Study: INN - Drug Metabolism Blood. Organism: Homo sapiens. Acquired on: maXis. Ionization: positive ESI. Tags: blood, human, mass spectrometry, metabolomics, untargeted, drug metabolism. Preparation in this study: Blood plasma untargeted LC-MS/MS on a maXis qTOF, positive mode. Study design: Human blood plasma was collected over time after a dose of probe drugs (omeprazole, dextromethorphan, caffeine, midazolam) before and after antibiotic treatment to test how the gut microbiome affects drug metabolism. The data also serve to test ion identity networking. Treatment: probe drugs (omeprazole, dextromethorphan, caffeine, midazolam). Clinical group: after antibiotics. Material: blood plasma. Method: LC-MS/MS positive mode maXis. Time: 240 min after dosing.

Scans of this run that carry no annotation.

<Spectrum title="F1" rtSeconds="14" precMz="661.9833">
<mz_array>96.921 112.895 114.894 203.051 207.014 216.924 219.027 219.920 224.862 232.896 270.792 283.897 306.956 400.750 403.004 414.713 418.983 460.957 534.909 594.861 629.018 659.974</mz_array>
<intensity_array>49 30 20 38 20 32 40 18 17 41 35 18 17 22 55 19 24 20 25 19 29 100</intensity_array>
</Spectrum>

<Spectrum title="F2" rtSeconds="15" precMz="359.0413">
<mz_array>175.057 199.990 203.076 204.022 226.004 227.008 228.015 231.080 253.049 255.032 257.046 259.006 269.048 270.044 283.026 287.056 301.037 302.038 315.053 327.654 341.033 359.042</mz_array>
<intensity_array>1 4 1 10 1 1 1 1 2 7 2 2 18 2 1 5 5 3 4 1 1 100</intensity_array>
</Spectrum>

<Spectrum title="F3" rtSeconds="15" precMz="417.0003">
<mz_array>199.989 236.992 255.031 269.051 323.015 335.018 337.037 359.039 381.024 382.025</mz_array>
<intensity_array>7 2 3 3 2 2 3 13 100 11</intensity_array>
</Spectrum>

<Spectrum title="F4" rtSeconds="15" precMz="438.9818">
<mz_array>80.949 82.944 138.905 140.904 160.995 164.928 198.861 203.037 207.019 256.818 258.816 261.009 283.010 294.000 371.037 381.023 382.038 402.955 403.006 404.005 405.019 438.984</mz_array>
<intensity_array>21 9 5 12 5 15 17 5 6 9 9 14 4 6 4 20 5 6 100 9 7 5</intensity_array>
</Spectrum>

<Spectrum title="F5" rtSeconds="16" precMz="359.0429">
<mz_array>105.065 177.024 199.958 199.991 200.990 201.912 204.024 239.111 243.035 255.035 269.047 270.048 271.061 285.306 287.057 291.890 301.038 302.047 313.028 315.053 341.033 359.043</mz_array>
<intensity_array>1 1 1 6 1 1 3 1 1 4 29 2 1 1 3 1 3 2 1 6 1 100</intensity_array>
</Spectrum>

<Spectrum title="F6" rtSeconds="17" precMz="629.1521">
<mz_array>315.078 337.061 338.065 339.063 629.148</mz_array>
<intensity_array>11 100 14 2 8</intensity_array>
</Spectrum>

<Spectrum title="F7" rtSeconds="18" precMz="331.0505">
<mz_array>151.055 162.049 168.032 182.033 206.175 217.090 223.035 225.054 226.065 229.046 234.031 238.858 241.002 243.058 261.073 269.045 287.054 288.056 292.937 294.986 305.068 331.052</mz_array>
<intensity_array>3 2 3 4 3 4 2 13 2 3 3 3 4 8 9 4 13 3 2 2 16 100</intensity_array>
</Spectrum>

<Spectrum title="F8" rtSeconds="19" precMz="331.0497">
<mz_array>80.949 96.922 150.929 150.978 152.948 164.925 165.029 170.009 181.066 197.053 199.227 203.052 212.050 217.004 225.058 243.069 261.083 269.047 271.024 287.054 305.062 331.053</mz_array>
<intensity_array>4 4 4 16 4 5 4 4 6 4 7 6 4 4 14 12 4 10 4 10 23 100</intensity_array>
</Spectrum>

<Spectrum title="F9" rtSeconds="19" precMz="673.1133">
<mz_array>98.911 156.073 203.062 255.030 261.209 295.020 309.038 315.080 316.082 337.061 338.066 339.068 359.043 375.012 381.026 382.031 396.992 398.932 494.969 497.945 579.013 673.114</mz_array>
<intensity_array>4 5 8 5 5 4 4 82 13 58 9 4 5 8 38 8 5 4 7 4 5 100</intensity_array>
</Spectrum>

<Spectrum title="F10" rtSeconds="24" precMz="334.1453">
<mz_array>154.093 158.990 164.927 182.083 202.987 203.053 204.023 221.048 230.088 231.052 235.147 247.082 249.077 260.982 270.970 279.051 288.077 308.063 316.069 317.059 319.153 324.038</mz_array>
<intensity_array>77 50 63 63 48 79 96 33 83 69 48 100 54 81 48 38 40 52 31 54 67 62</intensity_array>
</Spectrum>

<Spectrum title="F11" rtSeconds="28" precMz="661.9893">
<mz_array>149.000 192.055 203.047 204.058 281.007 287.701 315.071 342.005 353.037 368.870 440.794 448.959 481.019 516.988 527.441 534.007 539.988 554.167 558.896 618.143 622.027 659.987</mz_array>
<intensity_array>10 7 17 9 9 7 8 10 14 7 8 8 10 9 7 7 8 10 8 8 75 100</intensity_array>
</Spectrum>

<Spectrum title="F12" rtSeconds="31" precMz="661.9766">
<mz_array>203.058 278.918 315.080 349.123 386.928 402.864 403.012 437.900 454.946 478.990 482.988 506.793 521.041 524.868 556.083 561.901 582.046 587.962 594.926 595.986 622.026 659.982</mz_array>
<intensity_array>7 8 9 7 6 9 9 7 10 12 6 9 18 5 8 6 9 7 7 5 7 100</intensity_array>
</Spectrum>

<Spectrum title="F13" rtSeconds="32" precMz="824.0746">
<mz_array>145.051 202.949 203.050 222.865 315.082 344.975 506.894 523.793 533.799 560.176 644.009 646.894 651.852 652.824 653.940 661.064 662.020 685.743 685.997 808.980 820.895</mz_array>
<intensity_array>8 8 36 5 17 6 8 5 7 8 100 9 7 5 6 6 9 8 5 4 4</intensity_array>
</Spectrum>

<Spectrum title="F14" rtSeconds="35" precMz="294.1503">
<mz_array>132.064 160.059 161.063 162.067 247.095 248.091 258.134 294.148</mz_array>
<intensity_array>26 100 7 3 4 3 5 2</intensity_array>
</Spectrum>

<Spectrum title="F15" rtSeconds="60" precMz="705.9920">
<mz_array>374.895 488.035 526.815 552.749 562.872 582.018 610.311 642.967 643.942 644.014 645.007</mz_array>
<intensity_array>3 4 2 3 2 2 3 2 7 100 22</intensity_array>
</Spectrum>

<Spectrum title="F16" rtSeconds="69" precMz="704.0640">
<mz_array>80.947 396.813 462.823 508.868 521.165 558.789 580.810 600.821 602.022 643.882 644.011 644.698 644.745 645.012 646.020 647.019 647.052 685.023</mz_array>
<intensity_array>3 3 2 2 2 3 2 2 3 2 100 2 3 15 5 3 2 2</intensity_array>
</Spectrum>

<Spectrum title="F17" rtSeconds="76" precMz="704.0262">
<mz_array>344.972 643.936 644.012 644.933 645.012 646.006 659.885 685.968</mz_array>
<intensity_array>2 2 100 2 13 3 2 4</intensity_array>
</Spectrum>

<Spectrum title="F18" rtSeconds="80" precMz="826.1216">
<mz_array>133.978 146.063 188.037 188.070 189.060 205.096 206.103 249.056 353.952 373.973 504.957 548.169 574.994 580.952 600.921 602.011 613.108 622.026 623.037 624.028 687.083 796.483</mz_array>
<intensity_array>6 6 4 10 3 22 8 3 3 2 2 3 3 3 3 3 4 100 8 4 5 3</intensity_array>
</Spectrum>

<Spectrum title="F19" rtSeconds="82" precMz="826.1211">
<mz_array>140.066 175.038 188.069 189.066 205.097 206.103 351.975 370.034 432.997 476.006 482.870 486.947 558.017 581.051 599.995 622.029 623.033 624.077 644.009 674.946 694.955 755.860</mz_array>
<intensity_array>3 4 20 3 28 6 5 3 4 3 3 4 3 3 3 100 15 3 4 3 3 3</intensity_array>
</Spectrum>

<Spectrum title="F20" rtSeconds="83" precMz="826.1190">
<mz_array>175.016 188.075 201.035 202.053 205.095 206.106 249.031 312.892 375.971 393.977 621.957 622.028 623.030 627.023 644.016 675.093 685.954 686.963 695.176 731.772 759.813 813.059</mz_array>
<intensity_array>4 11 6 3 22 7 4 6 5 5 4 100 18 5 4 4 4 4 4 4 4 4</intensity_array>
</Spectrum>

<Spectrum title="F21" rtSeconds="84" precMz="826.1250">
<mz_array>188.069 189.075 205.098 206.100 227.081 230.966 300.986 356.958 395.965 475.988 540.011 541.006 558.017 621.650 622.030 623.030 624.028 659.970 673.189 695.968 717.970 761.158</mz_array>
<intensity_array>19 5 29 7 4 3 4 3 3 4 4 9 3 3 100 19 7 3 3 4 3 3</intensity_array>
</Spectrum>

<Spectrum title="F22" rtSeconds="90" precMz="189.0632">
<mz_array>115.051 118.063 120.072 130.063 143.067 144.079 145.067 145.091 145.920 146.059 147.063 160.072 170.059 171.058 172.933</mz_array>
<intensity_array>5 15 6 5 13 26 6 7 8 100 11 13 19 5 6</intensity_array>
</Spectrum>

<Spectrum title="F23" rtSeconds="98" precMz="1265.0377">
<mz_array>547.600 643.868 644.010 645.017 699.108 797.415 820.755 832.757 929.699 1019.071 1077.140 1081.606 1087.125 1121.643 1159.569 1174.802 1192.685 1199.783 1205.770</mz_array>
<intensity_array>6 8 100 21 8 9 12 5 4 7 4 5 7 5 5 7 5 6 6</intensity_array>
</Spectrum>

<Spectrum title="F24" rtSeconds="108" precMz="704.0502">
<mz_array>211.110 348.941 538.871 571.103 586.966 626.034 644.011 644.714 645.016 646.014</mz_array>
<intensity_array>3 2 3 2 2 3 100 3 16 4</intensity_array>
</Spectrum>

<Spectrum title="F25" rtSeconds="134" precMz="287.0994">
<mz_array>123.051 151.045 152.033 170.038 220.930</mz_array>
<intensity_array>79 60 66 100 71</intensity_array>
</Spectrum>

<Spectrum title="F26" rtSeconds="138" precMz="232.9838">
<mz_array>115.091 153.026 169.019 194.969 210.941 229.925 232.984</mz_array>
<intensity_array>13 30 4 6 8 6 100</intensity_array>
</Spectrum>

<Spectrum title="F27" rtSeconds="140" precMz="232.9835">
<mz_array>153.028 167.103 171.037 211.095 214.919 232.983</mz_array>
<intensity_array>19 10 8 11 5 100</intensity_array>
</Spectrum>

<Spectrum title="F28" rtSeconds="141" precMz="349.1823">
<mz_array>82.943 163.001 205.087 226.969 232.988 233.982 244.976 262.992 267.993 280.998 299.012 304.016 307.023 326.961 327.028 329.984 349.180</mz_array>
<intensity_array>9 11 7 21 18 7 8 5 6 25 8 22 9 8 11 8 100</intensity_array>
</Spectrum>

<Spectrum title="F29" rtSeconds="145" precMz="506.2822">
<mz_array>86.096 147.074 159.092 173.126 199.191 288.205 314.685 336.693 340.850 377.901 401.289 407.246 416.815 430.232 448.885 449.912 450.248 462.772 488.321 501.778 501.814 506.280</mz_array>
<intensity_array>10 15 8 8 7 11 6 7 6 8 6 15 6 7 6 7 6 8 8 7 8 100</intensity_array>
</Spectrum>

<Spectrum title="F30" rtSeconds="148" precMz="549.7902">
<mz_array>110.070 128.053 134.090 139.067 158.088 159.094 175.113 271.165 288.118 296.149 298.106 306.117 314.175 316.126 324.141 340.133 357.145 433.910 435.179 476.255 481.253 549.790</mz_array>
<intensity_array>15 7 6 4 5 6 6 5 5 26 4 6 5 4 4 6 7 5 4 5 7 100</intensity_array>
</Spectrum>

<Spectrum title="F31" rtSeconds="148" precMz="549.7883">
<mz_array>80.948 110.071 169.075 170.058 170.097 175.118 189.915 217.091 251.131 271.179 274.159 296.149 306.110 324.101 324.145 325.143 416.161 473.241 476.256 483.089 516.530 549.789</mz_array>
<intensity_array>2 11 4 2 2 5 2 2 2 3 2 21 2 2 14 3 2 2 2 2 2 100</intensity_array>
</Spectrum>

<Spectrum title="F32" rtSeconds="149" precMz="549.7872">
<mz_array>110.069 138.064 159.087 175.120 296.147 304.877 306.128 314.996 327.931 339.147 341.183 356.118 366.938 375.150 439.150 456.181 473.233 488.326 516.745 530.987 532.753 549.789</mz_array>
<intensity_array>13 3 4 3 7 3 3 4 3 4 3 3 6 3 3 3 3 4 3 3 3 100</intensity_array>
</Spectrum>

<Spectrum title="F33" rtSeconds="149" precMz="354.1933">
<mz_array>120.080 130.095 150.093 157.109 162.113 175.119 190.096 191.095 193.154 195.107 197.109 210.124 217.129 252.131 254.158 292.131 293.020 295.007 305.152 306.665 321.673 322.186</mz_array>
<intensity_array>100 11 11 17 12 47 23 12 12 27 13 29 18 16 25 15 12 14 14 17 26 23</intensity_array>
</Spectrum>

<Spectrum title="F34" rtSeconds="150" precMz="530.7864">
<mz_array>157.106 217.133 226.952 243.889 249.088 305.186 369.844 373.134 374.926 387.010 411.431 444.726 465.131 469.503 472.895 485.463 486.917 501.763 510.262 522.276 529.121 530.790</mz_array>
<intensity_array>13 6 6 6 5 6 6 6 7 6 9 6 6 7 5 6 6 7 5 9 6 100</intensity_array>
</Spectrum>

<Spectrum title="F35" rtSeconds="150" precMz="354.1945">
<mz_array>116.093 120.080 175.119 177.101 192.118 193.114 197.029 209.143 210.120 237.136 254.160 264.157 299.158 305.157 307.136 309.833 321.668 322.185 346.404 347.988 348.858 351.215</mz_array>
<intensity_array>10 100 32 9 12 7 10 16 27 15 30 8 10 36 8 9 9 28 10 11 8 14</intensity_array>
</Spectrum>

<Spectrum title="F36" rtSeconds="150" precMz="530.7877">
<mz_array>160.082 177.105 227.099 302.099 305.155 339.189 351.977 376.914 384.909 402.217 417.834 425.515 442.246 453.234 458.249 516.509 521.846 522.281 523.756 528.203 528.311 530.788</mz_array>
<intensity_array>8 10 6 6 7 11 10 10 9 7 6 12 7 9 9 11 9 21 9 9 10 100</intensity_array>
</Spectrum>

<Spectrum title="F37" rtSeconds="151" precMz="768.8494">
<mz_array>187.072 210.089 331.203 354.139 396.152 397.137 428.152 442.162 445.242 457.244 460.184 574.296 575.295 644.013 645.329 646.314 647.323 675.823 758.380 759.847 760.356 768.848</mz_array>
<intensity_array>25 13 13 12 13 13 14 15 28 14 24 25 13 17 25 22 17 13 20 24 20 100</intensity_array>
</Spectrum>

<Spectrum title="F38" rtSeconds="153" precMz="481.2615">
<mz_array>86.087 218.916 236.063 237.137 300.882 350.894 376.903 382.811 425.110 444.908 454.990 458.961 462.279 463.165 463.201 478.884 481.261</mz_array>
<intensity_array>5 4 4 5 6 4 4 5 5 7 8 8 3 5 6 5 100</intensity_array>
</Spectrum>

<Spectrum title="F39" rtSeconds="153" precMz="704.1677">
<mz_array>80.948 168.060 180.088 244.094 274.089 293.128 297.195 391.224 418.152 438.918 442.240 456.245 490.855 594.860 598.862 612.783 630.743 643.959 644.010 645.026 646.038 663.984</mz_array>
<intensity_array>3 3 2 4 13 3 4 4 3 3 3 2 3 3 3 3 3 4 100 14 3 4</intensity_array>
</Spectrum>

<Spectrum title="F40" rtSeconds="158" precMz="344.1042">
<mz_array>149.069 166.085 184.124 216.925 250.035 251.057 279.098 280.044 284.084 286.131 296.099 301.970 334.322 344.105</mz_array>
<intensity_array>6 5 4 5 5 8 10 7 7 8 10 6 7 100</intensity_array>
</Spectrum>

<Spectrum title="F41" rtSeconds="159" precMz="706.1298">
<mz_array>173.128 201.121 206.079 209.093 258.966 297.205 299.012 372.911 433.264 542.735 566.794 582.992 592.754 606.341 641.393 643.227 643.931 644.011 645.016 646.031 649.316 685.624</mz_array>
<intensity_array>11 12 4 4 3 4 3 4 6 3 4 5 4 6 4 4 4 100 20 4 4 4</intensity_array>
</Spectrum>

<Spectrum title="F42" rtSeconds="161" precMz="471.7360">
<mz_array>86.096 87.099 110.071 132.100 133.103 138.065 159.090 170.060 173.126 178.134 245.188 246.198 296.149 306.111 316.132 324.142 325.151 341.138 358.134 383.697 397.687 453.182</mz_array>
<intensity_array>100 10 10 93 10 7 15 7 14 8 16 8 15 7 13 19 9 7 7 8 9 10</intensity_array>
</Spectrum>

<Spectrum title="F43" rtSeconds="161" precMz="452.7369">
<mz_array>120.079 157.107 160.951 179.122 191.132 205.091 217.123 237.131 254.157 263.139 264.137 321.670 336.802 339.971 347.186 347.695 370.203 375.177 408.234 443.728 451.226 452.734</mz_array>
<intensity_array>34 13 8 9 9 7 7 13 8 100 22 8 7 8 8 9 16 12 26 21 7 15</intensity_array>
</Spectrum>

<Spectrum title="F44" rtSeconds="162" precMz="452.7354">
<mz_array>157.990 254.149 255.148 263.138 264.142 274.156 312.664 313.169 321.675 322.179 337.274 347.198 350.163 355.687 366.799 370.197 370.687 408.225 409.229 443.727 444.232 452.732</mz_array>
<intensity_array>6 6 9 100 23 6 14 6 6 6 8 12 15 7 6 27 13 8 6 16 10 14</intensity_array>
</Spectrum>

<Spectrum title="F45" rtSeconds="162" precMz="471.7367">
<mz_array>86.096 132.101 135.005 159.089 169.077 173.120 181.026 211.091 216.097 296.146 296.999 305.034 306.120 307.126 324.146 350.137 359.270 373.233 392.994 456.693 463.184 469.796</mz_array>
<intensity_array>100 69 16 35 16 21 16 13 17 29 13 15 25 18 37 12 15 15 13 25 20 15</intensity_array>
</Spectrum>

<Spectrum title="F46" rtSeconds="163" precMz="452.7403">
<mz_array>121.083 129.112 166.090 204.942 217.135 237.137 263.134 264.151 278.012 290.980 307.901 324.966 337.091 347.190 350.177 361.140 361.164 364.927 371.205 388.357 444.743 452.740</mz_array>
<intensity_array>12 12 13 11 11 12 100 25 17 16 11 15 17 22 19 13 13 14 17 13 17 22</intensity_array>
</Spectrum>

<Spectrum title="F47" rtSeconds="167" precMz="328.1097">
<mz_array>120.072 135.007 149.092 209.044 216.966 255.108 280.107 281.060 295.143 312.244 313.086 318.022 322.994 328.108</mz_array>
<intensity_array>9 5 10 9 8 10 7 5 9 9 9 8 9 100</intensity_array>
</Spectrum>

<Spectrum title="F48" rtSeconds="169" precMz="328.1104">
<mz_array>99.985 181.045 198.067 212.129 240.117 255.108 267.112 269.127 270.119 280.107 286.976 318.936 323.080 328.110</mz_array>
<intensity_array>8 6 6 8 8 8 8 12 8 6 4 7 6 100</intensity_array>
</Spectrum>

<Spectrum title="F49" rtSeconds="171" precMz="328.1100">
<mz_array>179.021 180.030 205.123 226.982 229.079 255.113 270.136 270.853 280.054 295.135 298.059 312.081 312.664 328.109</mz_array>
<intensity_array>6 6 7 8 6 20 5 7 6 5 5 5 5 100</intensity_array>
</Spectrum>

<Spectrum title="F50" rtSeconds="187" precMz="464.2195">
<mz_array>215.173 223.100 227.116 242.140 255.205 288.156 289.165 290.164 297.121 298.125 326.111 343.952 350.978 365.852 365.985 386.181 401.028 406.763 435.030 443.343 447.237 464.217</mz_array>
<intensity_array>5 4 4 4 4 20 5 3 23 4 4 4 4 7 4 4 4 4 5 4 4 100</intensity_array>
</Spectrum>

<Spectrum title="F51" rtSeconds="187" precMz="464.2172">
<mz_array>134.094 159.118 183.120 213.159 253.191 254.200 272.070 288.164 289.167 289.211 291.158 297.122 298.129 299.131 303.145 331.166 334.054 337.248 359.959 375.038 429.219 464.219</mz_array>
<intensity_array>5 4 5 4 4 5 4 4 4 4 4 27 5 5 4 4 4 4 5 4 4 100</intensity_array>
</Spectrum>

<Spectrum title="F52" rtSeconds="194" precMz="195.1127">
<mz_array>151.051 152.930 177.029 177.106 195.115</mz_array>
<intensity_array>10 5 6 12 100</intensity_array>
</Spectrum>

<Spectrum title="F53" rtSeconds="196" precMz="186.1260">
<mz_array>75.026 77.006 89.045 93.040 98.985 99.064 101.039 103.056 114.956 127.092 128.051 145.102 146.084 146.107 147.098 163.082 163.112 164.110 179.002 179.994 181.006 181.125</mz_array>
<intensity_array>14 8 9 7 5 8 7 7 7 27 9 28 8 9 9 5 100 9 8 8 6 23</intensity_array>
</Spectrum>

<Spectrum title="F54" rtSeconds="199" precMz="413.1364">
<mz_array>75.024 142.937 143.935 144.933 147.115 152.988 160.947 162.952 176.144 212.150 253.188 254.196 271.223 289.103 293.178 311.994 314.249 341.159 355.087 373.037 407.950 413.138</mz_array>
<intensity_array>4 100 3 11 3 3 2 3 3 3 4 3 3 4 2 3 3 6 3 3 3 16</intensity_array>
</Spectrum>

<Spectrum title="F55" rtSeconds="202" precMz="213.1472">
<mz_array>143.995 168.049 179.142 185.048 186.088 213.145</mz_array>
<intensity_array>21 10 13 12 9 100</intensity_array>
</Spectrum>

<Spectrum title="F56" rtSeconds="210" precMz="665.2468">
<mz_array>172.075 271.100 287.098 299.106 306.125 315.100 315.129 316.097 333.101 429.164 443.149 461.153 484.203 489.261 495.875 511.200 512.192 529.209 530.214 546.282 588.219 622.028</mz_array>
<intensity_array>20 12 13 18 11 16 35 25 21 11 17 32 11 13 12 28 18 100 37 17 21 18</intensity_array>
</Spectrum>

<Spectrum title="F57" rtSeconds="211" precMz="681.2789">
<mz_array>197.066 198.969 212.110 230.092 266.100 285.126 286.140 290.115 291.194 299.138 300.138 316.122 351.139 400.994 429.164 430.163 437.127 476.846 529.207 586.791 657.234 661.062</mz_array>
<intensity_array>7 10 8 7 9 7 10 7 9 89 19 10 10 8 100 20 9 9 15 8 8 12</intensity_array>
</Spectrum>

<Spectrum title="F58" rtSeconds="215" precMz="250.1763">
<mz_array>121.028 140.075 190.841 204.774 250.174</mz_array>
<intensity_array>8 9 6 5 100</intensity_array>
</Spectrum>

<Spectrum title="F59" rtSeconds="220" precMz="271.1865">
<mz_array>82.073 83.021 195.133 201.057 212.974 217.157 235.917 237.081 254.251 256.128 271.186</mz_array>
<intensity_array>5 4 11 5 4 4 4 5 5 4 100</intensity_array>
</Spectrum>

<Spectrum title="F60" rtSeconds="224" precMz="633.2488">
<mz_array>99.987 191.094 229.097 257.067 271.151 298.133 299.139 300.134 317.108 327.183 360.871 422.123 427.149 429.165 461.515 489.793 522.598 562.184 595.035 615.243 630.408 633.258</mz_array>
<intensity_array>13 9 16 14 9 14 78 12 10 11 9 9 12 12 12 11 11 9 11 12 10 100</intensity_array>
</Spectrum>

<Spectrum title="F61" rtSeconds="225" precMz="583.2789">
<mz_array>107.084 162.877 210.088 249.099 271.138 274.270 283.975 286.116 291.136 297.121 298.122 321.256 344.945 355.957 406.085 431.905 432.894 451.218 478.997 486.671 504.990 564.006</mz_array>
<intensity_array>11 16 16 11 12 11 16 12 12 100 31 11 13 10 14 11 13 11 15 13 10 11</intensity_array>
</Spectrum>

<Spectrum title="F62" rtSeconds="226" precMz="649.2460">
<mz_array>203.072 205.095 211.097 256.833 299.137 300.134 301.142 322.900 326.123 371.158 396.706 411.159 419.179 427.711 428.152 429.153 430.164 434.964 475.187 589.038 614.235 649.253</mz_array>
<intensity_array>8 9 8 11 100 25 14 9 17 12 10 8 9 9 14 10 9 9 8 10 11 85</intensity_array>
</Spectrum>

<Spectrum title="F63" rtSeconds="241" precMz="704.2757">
<mz_array>292.971 299.141 311.212 368.987 398.922 406.136 418.136 437.194 453.896 500.721 508.179 532.773 565.198 586.732 603.843 616.215 641.318 644.012 645.007 645.997 647.068 664.153</mz_array>
<intensity_array>8 15 8 8 11 15 27 46 7 9 10 8 7 10 9 10 12 100 42 10 10 7</intensity_array>
</Spectrum>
